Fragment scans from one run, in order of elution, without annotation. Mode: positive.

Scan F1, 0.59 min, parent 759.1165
mz:121.0308 ab:58
mz:121.0646 ab:144
mz:138.0908 ab:585
mz:139.0499 ab:56
mz:140.1031 ab:66
mz:165.9483 ab:94
mz:198.0773 ab:76
mz:221.0818 ab:81
mz:233.0878 ab:51
mz:269.9350 ab:61
mz:316.0096 ab:86
mz:351.0101 ab:66
mz:357.0691 ab:53
mz:358.0216 ab:84
mz:365.1346 ab:94
mz:393.9687 ab:51
mz:395.9693 ab:53
mz:399.0197 ab:78
mz:413.9735 ab:53
mz:427.0848 ab:51
mz:444.8631 ab:66
mz:455.9982 ab:53
mz:475.9961 ab:152
mz:480.9208 ab:76
mz:487.5450 ab:56
mz:520.4362 ab:56
mz:540.0055 ab:58
mz:541.0161 ab:58
mz:541.7900 ab:89
mz:576.0551 ab:61
mz:576.9309 ab:91
mz:577.4011 ab:76
mz:622.0287 ab:1000
mz:623.0746 ab:165
mz:647.8868 ab:99
mz:739.8430 ab:73

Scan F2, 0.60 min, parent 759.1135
mz:79.0219 ab:115
mz:121.0648 ab:308
mz:138.0900 ab:711
mz:139.0941 ab:79
mz:140.0964 ab:92
mz:272.9346 ab:82
mz:328.8763 ab:95
mz:351.9559 ab:95
mz:367.9208 ab:121
mz:373.9656 ab:75
mz:412.1295 ab:85
mz:415.9695 ab:92
mz:416.0126 ab:95
mz:448.9138 ab:95
mz:477.0157 ab:105
mz:477.9795 ab:128
mz:481.8885 ab:138
mz:492.7760 ab:82
mz:495.4307 ab:69
mz:495.8989 ab:105
mz:519.0173 ab:95
mz:527.0322 ab:111
mz:539.9983 ab:161
mz:558.0193 ab:69
mz:567.9391 ab:108
mz:568.8271 ab:92
mz:571.1420 ab:82
mz:598.9449 ab:75
mz:600.0663 ab:105
mz:606.8651 ab:72
mz:620.8327 ab:72
mz:621.9485 ab:95
mz:622.0347 ab:1000
mz:623.0287 ab:285
mz:624.0349 ab:98
mz:630.9471 ab:72

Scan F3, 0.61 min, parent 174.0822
mz:95.0175 ab:320
mz:118.0882 ab:398
mz:125.9603 ab:175
mz:130.0854 ab:330
mz:149.9924 ab:243
mz:155.0837 ab:262
mz:174.0802 ab:1000

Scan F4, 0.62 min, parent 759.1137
mz:121.0635 ab:219
mz:121.1389 ab:43
mz:137.8834 ab:39
mz:138.0898 ab:390
mz:139.0978 ab:35
mz:141.0699 ab:33
mz:204.9791 ab:41
mz:225.9272 ab:35
mz:287.9430 ab:52
mz:327.8929 ab:65
mz:363.0982 ab:32
mz:413.9707 ab:36
mz:479.4337 ab:41
mz:515.1824 ab:33
mz:523.0365 ab:44
mz:540.0131 ab:76
mz:572.8410 ab:41
mz:591.1210 ab:36
mz:611.6524 ab:44
mz:621.9329 ab:39
mz:622.0278 ab:1000
mz:623.0244 ab:96
mz:623.9736 ab:33
mz:629.8782 ab:39
mz:636.6750 ab:33
mz:636.8896 ab:32
mz:646.9173 ab:41
mz:677.9670 ab:36

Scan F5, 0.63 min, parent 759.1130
mz:121.0612 ab:285
mz:138.0887 ab:374
mz:247.9316 ab:82
mz:260.9716 ab:92
mz:274.9295 ab:67
mz:292.9140 ab:54
mz:324.0989 ab:64
mz:330.9336 ab:59
mz:333.9337 ab:69
mz:361.0632 ab:79
mz:383.9964 ab:51
mz:393.9649 ab:95
mz:412.8989 ab:69
mz:422.3147 ab:59
mz:427.1063 ab:62
mz:457.9802 ab:64
mz:463.1786 ab:54
mz:519.9968 ab:62
mz:523.9659 ab:59
mz:524.0045 ab:64
mz:539.9940 ab:95
mz:549.5076 ab:69
mz:558.0072 ab:54
mz:579.8319 ab:59
mz:602.0225 ab:54
mz:614.0932 ab:54
mz:619.8361 ab:62
mz:621.9396 ab:51
mz:622.0294 ab:1000
mz:623.0284 ab:208
mz:624.0201 ab:64
mz:644.7294 ab:51
mz:664.0124 ab:59
mz:676.3223 ab:62
mz:681.5056 ab:54
mz:739.9847 ab:105

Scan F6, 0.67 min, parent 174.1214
mz:81.9976 ab:181
mz:129.9504 ab:167
mz:132.0028 ab:138
mz:139.0728 ab:210
mz:145.9877 ab:217
mz:149.9706 ab:297
mz:154.9639 ab:138
mz:171.0084 ab:217
mz:174.1239 ab:1000

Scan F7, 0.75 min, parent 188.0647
mz:118.9433 ab:322
mz:119.0032 ab:229
mz:128.9483 ab:229
mz:131.0460 ab:330
mz:135.9501 ab:144
mz:145.1336 ab:161
mz:145.9572 ab:186
mz:146.0571 ab:186
mz:146.9616 ab:517
mz:153.9523 ab:144
mz:163.9483 ab:381
mz:171.0599 ab:271
mz:181.9515 ab:1000

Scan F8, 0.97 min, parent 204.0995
mz:87.0468 ab:85
mz:89.9612 ab:88
mz:125.0592 ab:119
mz:127.0767 ab:100
mz:130.0107 ab:67
mz:140.0446 ab:88
mz:144.9238 ab:100
mz:169.0043 ab:152
mz:176.9679 ab:79
mz:177.0162 ab:52
mz:179.9995 ab:79
mz:185.0113 ab:82
mz:204.1031 ab:1000

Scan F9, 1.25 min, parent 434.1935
mz:168.9205 ab:61
mz:173.0408 ab:70
mz:194.1137 ab:89
mz:214.0970 ab:102
mz:215.1819 ab:73
mz:231.0838 ab:80
mz:239.1870 ab:70
mz:250.9404 ab:70
mz:253.8622 ab:105
mz:287.0602 ab:61
mz:290.9675 ab:73
mz:293.1679 ab:73
mz:295.9630 ab:61
mz:323.1571 ab:57
mz:332.1196 ab:54
mz:336.2026 ab:51
mz:347.8554 ab:61
mz:350.2082 ab:67
mz:353.0573 ab:83
mz:373.8077 ab:57
mz:380.8912 ab:67
mz:385.9749 ab:61
mz:392.8946 ab:57
mz:407.1892 ab:61
mz:414.9858 ab:57
mz:418.1691 ab:51
mz:434.1903 ab:1000

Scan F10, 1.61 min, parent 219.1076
mz:90.0527 ab:277
mz:159.0197 ab:158
mz:185.9365 ab:198
mz:190.9548 ab:347
mz:195.9407 ab:208
mz:207.9609 ab:178
mz:217.1026 ab:1000

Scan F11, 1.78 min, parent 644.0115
mz:171.0291 ab:53
mz:273.0417 ab:39
mz:331.9568 ab:33
mz:377.8812 ab:31
mz:382.9618 ab:39
mz:424.9301 ab:35
mz:441.0821 ab:55
mz:474.8952 ab:70
mz:477.9315 ab:45
mz:533.2670 ab:43
mz:562.4141 ab:37
mz:578.0322 ab:57
mz:580.5073 ab:67
mz:602.6712 ab:51
mz:622.0172 ab:55
mz:633.8276 ab:33
mz:640.9593 ab:37
mz:641.0083 ab:65
mz:644.0105 ab:1000

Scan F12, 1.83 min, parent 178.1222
mz:100.9893 ab:49
mz:114.9753 ab:35
mz:117.0513 ab:49
mz:117.9368 ab:55
mz:119.0479 ab:119
mz:145.0294 ab:42
mz:159.0086 ab:39
mz:178.1240 ab:1000

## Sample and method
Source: Homo sapiens
MS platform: maXis
Study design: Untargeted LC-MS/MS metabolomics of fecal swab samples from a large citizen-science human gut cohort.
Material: feces
Clinical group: healthy
Extract: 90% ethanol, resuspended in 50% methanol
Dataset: AmericanGut3K dataset
Repository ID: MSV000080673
